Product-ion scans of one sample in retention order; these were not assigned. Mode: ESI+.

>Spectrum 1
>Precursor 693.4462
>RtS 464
693.4415, Intensität 100
690.4501, Intensität 7
117.0942, Intensität 5
657.4283, Intensität 4
175.1364, Intensität 4
691.4467, Intensität 4
493.2618, Intensität 4
306.2795, Intensität 3
664.4373, Intensität 3
667.3946, Intensität 3

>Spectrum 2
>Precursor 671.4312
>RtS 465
671.4290, Intensität 100
117.0957, Intensität 6
507.2779, Intensität 3
175.1381, Intensität 3
642.4231, Intensität 3
333.1581, Intensität 2
642.9283, Intensität 2
391.1970, Intensität 2
157.1096, Intensität 2
623.3533, Intensität 2

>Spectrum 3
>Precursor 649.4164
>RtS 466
649.4158, Intensität 100
117.0968, Intensität 7
175.1384, Intensität 4
471.3859, Intensität 4
157.1080, Intensität 3
463.2542, Intensität 3
579.3365, Intensität 2
389.2511, Intensität 2
620.9196, Intensität 2
405.2155, Intensität 2

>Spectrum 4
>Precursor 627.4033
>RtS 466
627.4036, Intensität 100
175.1372, Intensität 6
117.0954, Intensität 3
477.2642, Intensität 3
598.4024, Intensität 2
361.1924, Intensität 2
419.2262, Intensität 2
115.0812, Intensität 2
103.0441, Intensität 2
593.3524, Intensität 2

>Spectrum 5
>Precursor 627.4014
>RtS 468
627.4030, Intensität 100
175.1346, Intensität 4
117.0948, Intensität 4
535.3094, Intensität 3
593.3509, Intensität 2
598.8982, Intensität 2
419.2314, Intensität 2
598.3994, Intensität 2
477.2664, Intensität 2
361.1856, Intensität 2

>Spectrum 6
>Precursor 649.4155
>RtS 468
649.4149, Intensität 100
471.3819, Intensität 27
472.3844, Intensität 11
647.4076, Intensität 7
646.4692, Intensität 4
103.0454, Intensität 4
389.2528, Intensität 4
620.9139, Intensität 4
117.0959, Intensität 4
165.0959, Intensität 3

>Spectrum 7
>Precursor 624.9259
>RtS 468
622.0298, Intensität 100
623.0292, Intensität 18
117.0948, Intensität 15
621.4175, Intensität 15
540.0032, Intensität 11
477.2687, Intensität 10
535.3063, Intensität 9
233.1814, Intensität 8
157.1250, Intensität 8
419.2294, Intensität 8

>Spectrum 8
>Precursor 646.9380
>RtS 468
471.3832, Intensität 100
472.3828, Intensität 24
643.4296, Intensität 23
117.0954, Intensität 13
643.9410, Intensität 11
199.0233, Intensität 9
644.4445, Intensität 7
175.1390, Intensität 7
163.1052, Intensität 6
81.0357, Intensität 5

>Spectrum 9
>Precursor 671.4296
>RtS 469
671.4270, Intensität 100
669.3911, Intensität 17
117.0982, Intensität 7
175.1347, Intensität 5
255.1568, Intensität 5

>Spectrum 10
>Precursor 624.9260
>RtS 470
622.0295, Intensität 100
623.0334, Intensität 16
117.0969, Intensität 15
175.1370, Intensität 13
419.2292, Intensität 9
87.0497, Intensität 8
477.2657, Intensität 7
621.9151, Intensität 7
540.0027, Intensität 6
593.3615, Intensität 6

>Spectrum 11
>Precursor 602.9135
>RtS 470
165.0958, Intensität 100
576.3827, Intensität 19
103.0443, Intensität 18
433.2441, Intensität 17
375.2067, Intensität 15
599.4010, Intensität 14
117.0965, Intensität 13
576.8876, Intensität 13
233.1804, Intensität 12
371.2434, Intensität 12

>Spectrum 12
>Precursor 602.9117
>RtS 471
165.0938, Intensität 100
599.9075, Intensität 44
117.0940, Intensität 38
375.1993, Intensität 31
149.1045, Intensität 25

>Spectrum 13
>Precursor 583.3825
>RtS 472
583.3763, Intensität 100
554.3846, Intensität 5
580.3295, Intensität 4

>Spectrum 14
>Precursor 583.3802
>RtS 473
583.3784, Intensität 100
117.0967, Intensität 6
175.1392, Intensität 5
554.3769, Intensität 4
554.8873, Intensität 3
389.2223, Intensität 3
505.3054, Intensität 2
435.2691, Intensität 2

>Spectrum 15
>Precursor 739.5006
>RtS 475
737.4888, Intensität 100
737.9871, Intensität 98
263.1428, Intensität 78
459.3589, Intensität 72
86.1013, Intensität 43
116.0763, Intensität 32
120.0861, Intensität 32
346.2755, Intensität 24
460.3627, Intensität 22
233.1684, Intensität 21

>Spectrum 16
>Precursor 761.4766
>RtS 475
759.5010, Intensität 100
761.4811, Intensität 65
753.4581, Intensität 6
752.9598, Intensität 6
664.4366, Intensität 4
233.1806, Intensität 3
759.8514, Intensität 2
133.0902, Intensität 2
87.0533, Intensität 2
665.4301, Intensität 2

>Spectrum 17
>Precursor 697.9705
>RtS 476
694.4695, Intensität 100
175.1383, Intensität 96
117.0959, Intensität 91
186.1280, Intensität 36
233.1824, Intensität 34
103.0435, Intensität 33
157.1268, Intensität 33
681.4013, Intensität 32
565.3308, Intensität 31
694.9618, Intensität 31

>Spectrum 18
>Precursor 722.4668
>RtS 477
722.4650, Intensität 100
117.0954, Intensität 9
175.1342, Intensität 7
233.1784, Intensität 4
435.2241, Intensität 3
115.0813, Intensität 3
389.2564, Intensität 3
447.2894, Intensität 3
255.1626, Intensität 3
487.3357, Intensität 2

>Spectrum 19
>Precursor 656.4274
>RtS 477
656.4240, Intensität 100
175.1361, Intensität 4
117.0967, Intensität 4
361.1906, Intensität 3
233.1779, Intensität 2
115.0827, Intensität 2
87.0484, Intensität 2
131.0756, Intensität 2
627.4222, Intensität 2
215.1478, Intensität 2

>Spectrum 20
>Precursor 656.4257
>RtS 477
656.4238, Intensität 100
175.1366, Intensität 5
117.0954, Intensität 3
103.0440, Intensität 3
653.4000, Intensität 3
115.0820, Intensität 3
157.1270, Intensität 3
654.4110, Intensität 2
233.1741, Intensität 2
620.4088, Intensität 2

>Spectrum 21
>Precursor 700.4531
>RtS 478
700.4509, Intensität 100
233.1794, Intensität 4
117.0949, Intensität 3
175.1365, Intensität 3
449.2367, Intensität 3
507.2788, Intensität 3
623.3555, Intensität 3
389.2511, Intensität 3
331.2139, Intensität 3
306.2825, Intensität 2

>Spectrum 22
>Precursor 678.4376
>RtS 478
678.4376, Intensität 100
117.0962, Intensität 6
637.3781, Intensität 4
175.1353, Intensität 4
186.1276, Intensität 3
405.2152, Intensität 3
389.2551, Intensität 2
347.1677, Intensität 2
99.0854, Intensität 2
463.2477, Intensität 2

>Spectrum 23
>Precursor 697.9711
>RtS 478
694.4664, Intensität 100
175.1373, Intensität 74
694.9673, Intensität 46
117.0958, Intensität 39
186.1287, Intensität 31
693.9466, Intensität 23
449.2441, Intensität 22
671.4557, Intensität 21
671.9447, Intensität 21
157.1253, Intensität 20

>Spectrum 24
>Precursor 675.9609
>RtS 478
175.1347, Intensität 100
233.1764, Intensität 74
115.0792, Intensität 64
672.4429, Intensität 62
117.0966, Intensität 61
649.4450, Intensität 41
389.2571, Intensität 40
157.1066, Intensität 38
637.3873, Intensität 36
103.0425, Intensität 36

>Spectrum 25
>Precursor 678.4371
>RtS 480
678.4359, Intensität 100
117.0956, Intensität 4
233.1791, Intensität 4
649.4360, Intensität 3
175.1362, Intensität 3
186.1254, Intensität 3
447.2940, Intensität 2
405.2110, Intensität 2
99.0852, Intensität 2
579.3375, Intensität 2

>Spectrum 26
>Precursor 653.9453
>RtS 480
175.1369, Intensität 100
117.0954, Intensität 91
651.3946, Intensität 53
389.2507, Intensität 51
477.2682, Intensität 49
593.3572, Intensität 46
535.3013, Intensität 45
233.1792, Intensität 41
627.4262, Intensität 40
627.9202, Intensität 40

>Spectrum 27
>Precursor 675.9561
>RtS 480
672.4499, Intensität 100
117.0960, Intensität 95
672.9504, Intensität 64
175.1343, Intensität 61
313.2011, Intensität 60
649.4355, Intensität 50
672.3941, Intensität 36
579.3484, Intensität 34
521.2923, Intensität 32
637.3749, Intensität 32

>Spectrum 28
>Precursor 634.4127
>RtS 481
634.4096, Intensität 100
117.0963, Intensität 5
605.4066, Intensität 4
549.3294, Intensität 3
598.4035, Intensität 2
99.0874, Intensität 2
607.3699, Intensität 2
491.2880, Intensität 2
631.4504, Intensität 2
175.1371, Intensität 2

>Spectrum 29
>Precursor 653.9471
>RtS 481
650.4370, Intensität 100
117.0950, Intensität 92
651.3929, Intensität 87
361.1862, Intensität 86
419.2255, Intensität 83
233.1790, Intensität 82
650.9438, Intensität 77
627.4114, Intensität 72
477.2740, Intensität 65
103.0424, Intensität 60

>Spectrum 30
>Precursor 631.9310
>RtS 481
117.0952, Intensität 100
233.1775, Intensität 72
175.1367, Intensität 71
103.0446, Intensität 55
491.2846, Intensität 54
607.3651, Intensität 52
605.4041, Intensität 50
375.1970, Intensität 46
628.9247, Intensität 45
87.0490, Intensität 42

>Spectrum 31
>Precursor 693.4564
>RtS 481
693.4583, Intensität 100
691.4608, Intensität 29
690.4528, Intensität 10
131.0752, Intensität 8
656.4267, Intensität 8
175.1414, Intensität 7
117.0926, Intensität 6
389.2456, Intensität 6
283.2841, Intensität 6
282.2788, Intensität 5

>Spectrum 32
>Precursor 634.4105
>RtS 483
634.4094, Intensität 100
605.4041, Intensität 4
549.3335, Intensität 4
99.0847, Intensität 3
433.2428, Intensität 3
186.1277, Intensität 3
233.1773, Intensität 3
117.0958, Intensität 3
631.4096, Intensität 2
353.2333, Intensität 2

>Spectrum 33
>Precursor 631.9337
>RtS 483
103.0435, Intensität 100
605.4037, Intensität 97
433.2430, Intensität 93
629.4149, Intensität 80
628.4128, Intensität 78
629.4502, Intensität 69
137.1100, Intensität 60
630.4090, Intensität 52

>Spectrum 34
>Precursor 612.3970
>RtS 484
612.3976, Intensität 100
175.1350, Intensität 5
389.2138, Intensität 4
233.1731, Intensität 3
447.2609, Intensität 3
117.0951, Intensität 3

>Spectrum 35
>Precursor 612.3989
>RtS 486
612.3971, Intensität 100
175.1353, Intensität 4
117.0957, Intensität 4
583.3987, Intensität 4
563.3267, Intensität 4
505.3061, Intensität 4
583.8979, Intensität 3
147.1185, Intensität 3
157.1079, Intensität 3
108.0921, Intensität 2

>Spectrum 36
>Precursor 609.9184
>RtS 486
117.0602, Intensität 100
117.0942, Intensität 97
583.8930, Intensität 89
606.4208, Intensität 80
325.2156, Intensität 63
389.2151, Intensität 55
447.2572, Intensität 53
447.2910, Intensität 42
175.1022, Intensität 42

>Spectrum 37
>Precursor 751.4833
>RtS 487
751.4834, Intensität 100
175.1360, Intensität 8
117.0941, Intensität 6
233.1774, Intensität 6
493.2618, Intensität 4
186.1278, Intensität 4
748.4856, Intensität 4
749.5201, Intensität 3
99.0852, Intensität 3
157.1266, Intensität 3

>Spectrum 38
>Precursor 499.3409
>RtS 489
499.3390, Intensität 100
497.3319, Intensität 8
481.3289, Intensität 5

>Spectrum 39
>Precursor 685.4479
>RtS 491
685.4438, Intensität 100
117.0951, Intensität 6
175.1355, Intensität 4
186.1307, Intensität 2
419.2290, Intensität 2
99.0856, Intensität 2
157.1260, Intensität 2
477.2704, Intensität 2
233.1760, Intensität 2
157.1068, Intensität 2

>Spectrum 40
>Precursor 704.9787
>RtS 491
117.0950, Intensität 100
701.4742, Intensität 52
175.1396, Intensität 38
233.1787, Intensität 33
521.2935, Intensität 30
505.3320, Intensität 25
701.9641, Intensität 24
463.2532, Intensität 22
157.1069, Intensität 20
371.2399, Intensität 19

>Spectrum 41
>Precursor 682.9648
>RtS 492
175.1380, Intensität 100
117.0956, Intensität 78
361.1861, Intensität 43
419.2242, Intensität 35
233.1770, Intensität 35
678.9533, Intensität 32
477.2708, Intensität 31
656.9313, Intensität 29
679.4659, Intensität 25
103.0446, Intensität 23

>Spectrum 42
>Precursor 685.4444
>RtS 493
685.4446, Intensität 100
117.0960, Intensität 7
593.3496, Intensität 4
419.2265, Intensität 3
477.2720, Intensität 3
175.1387, Intensität 3
233.1793, Intensität 3
361.1872, Intensität 2
108.0873, Intensität 2
331.2181, Intensität 2

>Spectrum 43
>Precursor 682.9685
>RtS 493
117.0944, Intensität 100
679.4590, Intensität 47
419.2280, Intensität 42
233.1752, Intensität 38
679.9437, Intensität 38
186.1274, Intensität 36
447.2943, Intensität 34
118.0990, Intensität 33
87.0495, Intensität 31
651.3893, Intensität 31

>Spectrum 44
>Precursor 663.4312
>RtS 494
663.4326, Intensität 100
117.0961, Intensität 6
607.3677, Intensität 5
175.1356, Intensität 4
634.4271, Intensität 4
103.0435, Intensität 4
447.2937, Intensität 3
505.3403, Intensität 3
157.1071, Intensität 3
433.2406, Intensität 3

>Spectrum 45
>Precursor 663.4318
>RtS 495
663.4337, Intensität 100
117.0952, Intensität 10
103.0432, Intensität 5
660.4359, Intensität 4
661.4546, Intensität 4
389.2565, Intensität 4
131.0740, Intensität 4
607.3704, Intensität 3
175.1375, Intensität 3
505.3427, Intensität 3

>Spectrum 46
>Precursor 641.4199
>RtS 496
641.4190, Intensität 100
175.1349, Intensität 7
177.1139, Intensität 5
563.3420, Intensität 5
582.0604, Intensität 4
117.0920, Intensität 4
581.3831, Intensität 4
313.1987, Intensität 4

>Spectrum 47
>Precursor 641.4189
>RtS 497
641.4193, Intensität 100
612.4143, Intensität 8
389.2552, Intensität 6
99.0853, Intensität 5
117.0967, Intensität 5
233.1787, Intensität 4
175.1351, Intensität 4
447.2595, Intensität 4
313.2024, Intensität 3
389.2194, Intensität 3

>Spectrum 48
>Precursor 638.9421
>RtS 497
175.1366, Intensität 100
117.0950, Intensität 87
563.3710, Intensität 85
612.4156, Intensität 78
612.9142, Intensität 66
621.3756, Intensität 65
505.3033, Intensität 64
233.1803, Intensität 49
447.2702, Intensität 48
331.1754, Intensität 46

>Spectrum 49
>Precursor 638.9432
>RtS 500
581.2416, Intensität 100
637.3071, Intensität 39
393.0870, Intensität 35
582.2452, Intensität 34
635.4402, Intensität 30
337.0276, Intensität 25
175.1385, Intensität 24
635.9099, Intensität 21
525.1810, Intensität 20
117.0954, Intensität 19

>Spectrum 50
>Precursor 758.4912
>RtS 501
758.4925, Intensität 100
117.0948, Intensität 12
175.1363, Intensität 8
739.4444, Intensität 6
186.1299, Intensität 5
233.1798, Intensität 5
507.2798, Intensität 4
157.1078, Intensität 4
447.2977, Intensität 4
390.2551, Intensität 4

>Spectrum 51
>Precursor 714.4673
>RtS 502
714.4650, Intensität 100
117.0964, Intensität 5
157.1105, Intensität 4
175.1367, Intensität 4
419.2181, Intensität 3
389.2511, Intensität 3
313.2015, Intensität 3
535.3084, Intensität 3
331.2103, Intensität 2
87.0497, Intensität 2

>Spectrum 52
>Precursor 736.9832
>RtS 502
736.9811, Intensität 100
117.0957, Intensität 12
175.1376, Intensität 8
233.1782, Intensität 6
389.2535, Intensität 5
186.1292, Intensität 4
637.3751, Intensität 4
99.0862, Intensität 4
447.2946, Intensität 4
157.1079, Intensität 4

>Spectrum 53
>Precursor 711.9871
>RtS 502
117.0962, Intensität 100
175.1365, Intensität 85
651.3967, Intensität 37
115.0809, Intensität 32
389.2552, Intensität 32
186.1296, Intensität 31
708.4763, Intensität 30
103.0444, Intensität 30
709.4508, Intensität 29
447.2955, Intensität 28

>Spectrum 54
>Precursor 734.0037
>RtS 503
175.1382, Intensität 100
117.0961, Intensität 91
730.4989, Intensität 50
233.1787, Intensität 44
389.2522, Intensität 44
447.2968, Intensität 38
730.9896, Intensität 38
108.0921, Intensität 34
695.4149, Intensität 31
505.3395, Intensität 31

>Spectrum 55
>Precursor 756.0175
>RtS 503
752.5005, Intensität 100
753.0062, Intensität 50
117.0975, Intensität 38
752.0013, Intensität 34
175.1384, Intensität 28
753.4985, Intensität 17
99.0869, Intensität 16
157.1077, Intensität 14
233.1763, Intensität 13
447.2961, Intensität 13

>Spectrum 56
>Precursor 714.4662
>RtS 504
714.4661, Intensität 100
117.0956, Intensität 6
447.2992, Intensität 5
175.1374, Intensität 4
186.1291, Intensität 4
651.3981, Intensität 3
593.3525, Intensität 3
419.2258, Intensität 3
103.0443, Intensität 3
709.4267, Intensität 3

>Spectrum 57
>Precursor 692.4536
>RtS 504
692.4526, Intensität 100
175.1381, Intensität 6
117.0947, Intensität 6
491.2843, Intensität 5
157.1268, Intensität 4
186.1290, Intensität 3
389.2530, Intensität 3
433.2396, Intensität 3
663.9504, Intensität 3
549.3237, Intensität 3

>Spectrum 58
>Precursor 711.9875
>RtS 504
117.0951, Intensität 100
708.4793, Intensität 87
708.7921, Intensität 87
709.1238, Intensität 85
709.4639, Intensität 77
175.1353, Intensität 71
361.1855, Intensität 58
419.2275, Intensität 57
233.1758, Intensität 52
99.0869, Intensität 48

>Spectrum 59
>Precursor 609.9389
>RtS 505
505.3335, Intensität 100
389.2496, Intensität 91
447.2950, Intensität 88
117.0954, Intensität 85
606.7198, Intensität 83
606.3859, Intensität 73
607.3865, Intensität 40
563.3789, Intensität 38
115.0847, Intensität 36
607.0540, Intensität 35

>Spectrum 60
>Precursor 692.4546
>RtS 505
692.4539, Intensität 100
175.1361, Intensität 6
117.0946, Intensität 4
103.0438, Intensität 4
447.2981, Intensität 3
689.4432, Intensität 3
607.3662, Intensität 3
233.1790, Intensität 3
665.4106, Intensität 2
491.2911, Intensität 2

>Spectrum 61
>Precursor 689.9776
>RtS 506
117.0952, Intensität 100
686.4616, Intensität 73
389.2559, Intensität 60
157.1276, Intensität 60
175.1356, Intensität 55
99.0847, Intensität 51
607.3678, Intensität 49
630.4050, Intensität 45
233.1809, Intensität 44
161.0849, Intensität 44

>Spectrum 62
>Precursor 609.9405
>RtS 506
117.0957, Intensität 100
175.1357, Intensität 43
505.3408, Intensität 41
369.3549, Intensität 40
606.3926, Intensität 33
447.3001, Intensität 32
89.0657, Intensität 25
313.1982, Intensität 21
563.3749, Intensität 21
583.3427, Intensität 19

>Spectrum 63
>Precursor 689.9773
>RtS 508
686.4695, Intensität 100
117.0972, Intensität 50
157.1276, Intensität 36
233.1774, Intensität 32
175.1401, Intensität 25
686.9631, Intensität 25
687.4686, Intensität 24
115.0789, Intensität 22
663.4621, Intensität 19
519.2709, Intensität 18

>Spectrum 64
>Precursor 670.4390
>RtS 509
670.4371, Intensität 100
117.0947, Intensität 6
117.0593, Intensität 5
389.2482, Intensität 4
115.0803, Intensität 4
313.2074, Intensität 3
621.3738, Intensität 3
505.3174, Intensität 3
641.4247, Intensität 3
447.2646, Intensität 3

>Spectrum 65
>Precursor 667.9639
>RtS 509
665.0994, Intensität 100
665.4363, Intensität 94
664.7703, Intensität 81
175.1355, Intensität 65
117.0959, Intensität 60
665.7683, Intensität 53
664.4490, Intensität 34
447.2586, Intensität 28
115.0792, Intensität 23
447.2964, Intensität 23

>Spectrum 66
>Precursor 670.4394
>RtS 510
670.4388, Intensität 100
117.0952, Intensität 9
175.1367, Intensität 6
505.3115, Intensität 4
641.4337, Intensität 4
641.9393, Intensität 3
389.2546, Intensität 3
233.1783, Intensität 3
186.1303, Intensität 3
313.2008, Intensität 3

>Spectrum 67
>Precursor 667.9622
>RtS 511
664.7668, Intensität 100
665.1021, Intensität 93
664.4518, Intensität 80
665.4374, Intensität 63
665.7687, Intensität 42
117.0945, Intensität 38
389.2481, Intensität 25
447.2616, Intensität 23
186.1290, Intensität 21
233.1806, Intensität 19

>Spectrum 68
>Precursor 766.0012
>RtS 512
766.0005, Intensität 100
117.0957, Intensität 11
157.1264, Intensität 7
389.2532, Intensität 6
175.1357, Intensität 6
447.2908, Intensität 6
233.1775, Intensität 6
695.4246, Intensität 5
186.1265, Intensität 5
637.3755, Intensität 4

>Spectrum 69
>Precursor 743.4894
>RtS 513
743.4853, Intensität 100
117.0957, Intensität 12
175.1379, Intensität 7
233.1803, Intensität 7
505.3371, Intensität 6
447.2931, Intensität 6
389.2537, Intensität 5
186.1283, Intensität 4
593.3466, Intensität 4
157.1246, Intensität 4

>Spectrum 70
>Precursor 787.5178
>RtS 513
787.5125, Intensität 100
175.1359, Intensität 14
117.0953, Intensität 13
233.1804, Intensität 10
447.2896, Intensität 8
87.0489, Intensität 6
389.2580, Intensität 6
681.4031, Intensität 5
99.0850, Intensität 5
157.1271, Intensität 4

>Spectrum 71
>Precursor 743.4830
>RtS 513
743.4872, Intensität 100
117.0956, Intensität 11
175.1372, Intensität 9
186.1293, Intensität 7
447.2940, Intensität 7
505.3360, Intensität 5
157.1229, Intensität 5
157.1107, Intensität 5
313.2027, Intensität 4
233.1790, Intensität 4

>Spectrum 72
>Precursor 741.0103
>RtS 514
117.0959, Intensität 100
175.1372, Intensität 75
389.2537, Intensität 56
233.1780, Intensität 53
505.3325, Intensität 40
215.1494, Intensität 36
87.0494, Intensität 35
115.0800, Intensität 35
467.3108, Intensität 35
409.2720, Intensität 34

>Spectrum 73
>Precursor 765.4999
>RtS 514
765.4998, Intensität 100
117.0953, Intensität 7
521.2961, Intensität 5
447.2876, Intensität 5
157.1079, Intensität 5
108.0906, Intensität 4
637.3806, Intensität 4
389.2530, Intensität 4
157.1268, Intensität 4
175.1396, Intensität 4

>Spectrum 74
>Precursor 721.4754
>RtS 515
721.4744, Intensität 100
117.0948, Intensität 6
99.0871, Intensität 4
175.1381, Intensität 4
491.2854, Intensität 4
186.1270, Intensität 3
665.4103, Intensität 3
505.3466, Intensität 3
718.7984, Intensität 3
718.4800, Intensität 3

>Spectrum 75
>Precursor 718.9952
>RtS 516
117.0954, Intensität 100
447.2976, Intensität 88
157.1071, Intensität 74
133.0916, Intensität 71
233.1736, Intensität 71
389.2526, Intensität 67
186.1299, Intensität 67
87.0503, Intensität 62
175.1366, Intensität 60
433.2432, Intensität 60

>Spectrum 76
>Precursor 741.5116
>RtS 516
117.0972, Intensität 100
389.2539, Intensität 81
175.1360, Intensität 78
447.2935, Intensität 68
409.2653, Intensität 52
621.4221, Intensität 50
233.1786, Intensität 48
679.4661, Intensität 48
438.2939, Intensität 45
380.2475, Intensität 44

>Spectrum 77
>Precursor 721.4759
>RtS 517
721.4744, Intensität 100
117.0952, Intensität 6
389.2490, Intensität 5
175.1376, Intensität 4
157.1079, Intensität 4
115.0804, Intensität 3
491.2833, Intensität 3
718.4651, Intensität 3
99.0824, Intensität 3
549.3333, Intensität 3

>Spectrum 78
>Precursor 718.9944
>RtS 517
117.0961, Intensität 100
715.4920, Intensität 82
175.1353, Intensität 81
607.3810, Intensität 54
433.2449, Intensität 53
447.2923, Intensität 53
715.9986, Intensität 48
157.1297, Intensität 40
389.2476, Intensität 39
505.3344, Intensität 39

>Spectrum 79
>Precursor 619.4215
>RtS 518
117.0948, Intensität 100
447.2881, Intensität 62
540.0073, Intensität 61
175.1385, Intensität 51
505.3283, Intensität 48
389.2438, Intensität 43
99.0864, Intensität 41
448.2979, Intensität 38
563.3748, Intensität 37
133.0893, Intensität 34

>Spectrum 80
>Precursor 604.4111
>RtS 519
175.1365, Intensität 100
331.2086, Intensität 91
563.3832, Intensität 75
117.0961, Intensität 70
505.3403, Intensität 69
447.2947, Intensität 68
133.0901, Intensität 68
375.2285, Intensität 58
87.0507, Intensität 57
89.0654, Intensität 51

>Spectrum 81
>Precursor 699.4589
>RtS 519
699.4590, Intensität 100
117.0950, Intensität 5
389.2530, Intensität 5
99.0847, Intensität 4
175.1371, Intensität 4
233.1768, Intensität 4
447.2647, Intensität 3
696.4639, Intensität 3
117.0580, Intensität 3
313.2029, Intensität 3

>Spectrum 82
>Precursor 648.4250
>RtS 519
648.4286, Intensität 100
612.4194, Intensität 34
645.4139, Intensität 21
612.9164, Intensität 21
645.0813, Intensität 21
117.0968, Intensität 13
613.4231, Intensität 10
447.2967, Intensität 10
461.2787, Intensität 9
646.0859, Intensität 8

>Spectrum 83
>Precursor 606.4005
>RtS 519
606.3967, Intensität 100
447.3021, Intensität 15
175.1389, Intensität 13
117.0956, Intensität 12
389.2526, Intensität 10
505.3359, Intensität 10
331.2176, Intensität 10
433.2632, Intensität 8
604.4082, Intensität 8
603.7007, Intensität 8

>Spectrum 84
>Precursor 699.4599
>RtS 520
699.4598, Intensität 100
117.0959, Intensität 9
175.1357, Intensität 7
505.2965, Intensität 3
679.4351, Intensität 3
447.2583, Intensität 3
389.2454, Intensität 3
175.0993, Intensität 3
563.3398, Intensität 3
233.1757, Intensität 3

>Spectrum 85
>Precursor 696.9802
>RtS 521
117.0958, Intensität 100
670.4567, Intensität 51
157.1081, Intensität 40
175.1385, Intensität 36
389.2522, Intensität 36
693.4621, Intensität 34
505.2993, Intensität 29
186.1274, Intensität 28
447.2963, Intensität 27
133.0896, Intensität 24

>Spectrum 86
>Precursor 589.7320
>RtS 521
447.2948, Intensität 100
389.2534, Intensität 84
117.0957, Intensität 80
175.1368, Intensität 54
567.3389, Intensität 54
505.3332, Intensität 51
469.2907, Intensität 49
133.0898, Intensität 49
587.5485, Intensität 44
563.3740, Intensität 35

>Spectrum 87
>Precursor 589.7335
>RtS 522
389.2531, Intensität 100
505.3255, Intensität 79
175.1369, Intensität 72
447.2884, Intensität 68
567.3358, Intensität 56
313.1991, Intensität 56
115.0784, Intensität 52
233.1755, Intensität 50
563.3721, Intensität 50
117.0962, Intensität 49

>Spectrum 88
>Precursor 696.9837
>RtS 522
117.0951, Intensität 100
175.1378, Intensität 60
693.4730, Intensität 52
157.1245, Intensität 39
233.1752, Intensität 39
389.2133, Intensität 36
108.0898, Intensität 35
115.0815, Intensität 32
693.9742, Intensität 31
447.2920, Intensität 31

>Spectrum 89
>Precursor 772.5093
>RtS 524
772.5075, Intensität 100
117.0954, Intensität 10
389.2541, Intensität 9
175.1361, Intensität 7
447.2975, Intensität 7
186.1275, Intensität 5
505.3302, Intensität 4
767.4808, Intensität 4
157.1080, Intensität 4
709.4353, Intensität 4

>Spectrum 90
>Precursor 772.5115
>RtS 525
772.5069, Intensität 100
117.0952, Intensität 16
175.1349, Intensität 8
389.2512, Intensität 6
186.1302, Intensität 6
233.1784, Intensität 5
505.3346, Intensität 5
447.2945, Intensität 5
157.1262, Intensität 4
87.0500, Intensität 4

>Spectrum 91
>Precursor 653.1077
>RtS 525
175.1352, Intensität 100
117.0979, Intensität 96
133.0901, Intensität 66
650.4408, Intensität 66
447.2846, Intensität 62
505.3265, Intensität 61
89.0646, Intensität 54
621.4140, Intensität 46
186.1268, Intensität 45
650.0933, Intensität 45

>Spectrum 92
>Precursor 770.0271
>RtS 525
117.0956, Intensität 100
175.1364, Intensität 67
108.0914, Intensität 42
115.0806, Intensität 39
87.0492, Intensität 34
709.4210, Intensität 32
233.1776, Intensität 32
157.1274, Intensität 29
767.4788, Intensität 29
419.2302, Intensität 28

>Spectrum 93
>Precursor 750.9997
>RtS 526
750.9959, Intensität 100
747.8209, Intensität 14
748.1539, Intensität 14
747.4800, Intensität 9
117.0948, Intensität 9
175.1355, Intensität 6
389.2534, Intensität 6
748.4881, Intensität 6
157.1267, Intensität 6
607.3654, Intensität 5

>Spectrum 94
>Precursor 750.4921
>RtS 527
750.4955, Intensität 100
747.4864, Intensität 17
747.8195, Intensität 12
748.1585, Intensität 9
117.0957, Intensität 8
186.1262, Intensität 7
175.1371, Intensität 6
233.1795, Intensität 6
157.1248, Intensität 5
491.2815, Intensität 5

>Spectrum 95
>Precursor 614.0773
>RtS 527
611.0681, Intensität 100
610.7323, Intensität 86
611.4047, Intensität 82
611.7301, Intensität 41
447.2916, Intensität 28
389.2553, Intensität 25
117.0980, Intensität 24
523.2780, Intensität 22
87.0509, Intensität 21
175.1359, Intensität 20

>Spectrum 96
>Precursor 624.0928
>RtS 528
622.0278, Intensität 100
117.0976, Intensität 25
175.1382, Intensität 20
447.2941, Intensität 20
621.4167, Intensität 17
157.1275, Intensität 16
87.0503, Intensität 14
133.0911, Intensität 13
505.3360, Intensität 13
540.0088, Intensität 13

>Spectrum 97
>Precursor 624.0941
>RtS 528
622.0299, Intensität 100
117.0957, Intensität 22
175.1380, Intensität 22
621.4239, Intensität 18
540.0038, Intensität 13
133.0903, Intensität 11
389.2555, Intensität 11
99.0859, Intensität 11
447.2914, Intensität 10
620.7323, Intensität 10

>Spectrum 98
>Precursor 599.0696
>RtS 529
596.0624, Intensität 100
596.3936, Intensität 81
117.0964, Intensität 43
447.2971, Intensität 27
596.7311, Intensität 26
505.3355, Intensität 24
157.1276, Intensität 22
597.0634, Intensität 18
175.1357, Intensität 17
389.2513, Intensität 17

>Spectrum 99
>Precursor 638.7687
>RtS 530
117.0958, Intensität 100
389.2541, Intensität 86
505.3346, Intensität 71
447.2903, Intensität 70
563.3758, Intensität 49
175.1357, Intensität 42
115.0805, Intensität 39
313.1987, Intensität 37
177.1162, Intensität 36
597.3474, Intensität 32

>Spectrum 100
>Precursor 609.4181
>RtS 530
117.0947, Intensität 100
133.0894, Intensität 79
175.1366, Intensität 67
447.2887, Intensität 67
393.2076, Intensität 66
389.2491, Intensität 62
313.2021, Intensität 49
606.3864, Intensität 46
87.0493, Intensität 42
563.3692, Intensität 42

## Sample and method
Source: Mus musculus
MS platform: impact
Study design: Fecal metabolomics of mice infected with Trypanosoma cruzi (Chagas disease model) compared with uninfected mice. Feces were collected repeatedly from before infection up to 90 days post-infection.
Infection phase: pre
Latitude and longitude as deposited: 32.84 N, 117.26 W
Treatment: Trypanosoma cruzi infection (CL+Luc)
Material: feces
Method: LC-MS C18 positive ESI, maXis Impact
Extract: 50% methanol
Time: day 0 post-infection
Health: Chagas disease (infected)
Tags: Chagas, fecal, Trypanosoma cruzi
Repository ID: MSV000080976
